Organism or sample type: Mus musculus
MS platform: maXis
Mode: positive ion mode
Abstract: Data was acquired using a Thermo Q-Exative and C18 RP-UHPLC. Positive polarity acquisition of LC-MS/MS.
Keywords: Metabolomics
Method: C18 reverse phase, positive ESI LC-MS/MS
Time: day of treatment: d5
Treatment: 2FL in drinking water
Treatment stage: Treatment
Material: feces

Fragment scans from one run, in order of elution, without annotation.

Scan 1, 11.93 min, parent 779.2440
strong (>30%): 779.2445
medium (5-30%): 175.1434 186.1328 374.2665 380.2657 409.2865 434.3045 447.3200 489.3420 496.8556 576.4174 576.9214 759.5577 776.5617

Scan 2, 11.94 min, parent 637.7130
strong (>30%): 637.7087
medium (5-30%): 101.0998 171.0735 184.0276 186.1372 369.0771 381.2525 419.2856 453.8215 460.3243 489.8472 505.1091 511.8558 526.3743

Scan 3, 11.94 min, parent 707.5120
strong (>30%): 707.5114
medium (5-30%): 337.0570 375.7564 388.2599 395.2679 411.2762 417.2881 431.3184 525.3743 539.8769 549.8795 674.2283 674.2800 689.7357

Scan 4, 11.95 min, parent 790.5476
strong (>30%): 744.8864 745.2238 745.5552
medium (5-30%): 179.1245 409.2934 453.3250 482.8456 505.3577 511.3664 576.9160 745.8862 746.2097 764.9108 768.5668

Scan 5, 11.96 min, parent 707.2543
strong (>30%): 429.2979 707.2574
medium (5-30%): 173.1061 319.1833 398.4247 437.2180 447.3230 487.3336 498.0077 525.3102 637.4573 670.7424 670.9673 702.2164

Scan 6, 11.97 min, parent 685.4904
strong (>30%): 685.4859
medium (5-30%): 161.0486 186.1382 276.8098 313.7124 338.2009 345.2274 380.7601 395.7585 432.3083 488.5808 526.3743 648.4639 671.2213

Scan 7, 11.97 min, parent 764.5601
strong (>30%): 744.8827 764.5644
medium (5-30%): 158.9713 255.0766 438.3159 467.3387 495.3316 496.3589 525.3796 707.5172 737.5344 745.2144 745.5541 745.8815

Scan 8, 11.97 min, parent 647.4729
strong (>30%): 151.0932 319.1906 327.2390 373.2498 374.2466 462.3081 490.3181 509.3625 525.3776 525.8845 563.4128 576.4169 599.4380 647.4698

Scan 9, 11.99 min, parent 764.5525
strong (>30%): 764.5562
medium (5-30%): 157.1298 438.3060 525.3804 744.8712 745.2031 745.5423 762.5269
weak (<5%): 389.2667 447.3118 467.3247 490.3443 554.4099 745.8697

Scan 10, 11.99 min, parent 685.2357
strong (>30%): 685.2360
medium (5-30%): 158.9693 397.2631 411.9503 474.3170 504.8630 581.0841 614.9167 635.4515 648.7057 649.2043 660.4936 681.5016 681.7217

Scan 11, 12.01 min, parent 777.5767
strong (>30%): 273.7050 344.2218 402.2728 409.2791 438.3127 460.8146 467.3212 505.3537 547.8926 634.9592 707.5199 737.5341 774.2211 774.5543

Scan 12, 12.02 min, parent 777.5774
strong (>30%): 186.1287 351.7337 402.2737 431.2975 438.3040 447.3144 460.3159 496.3508 525.3730 547.8760 548.3773 605.4379 621.4401 721.5101
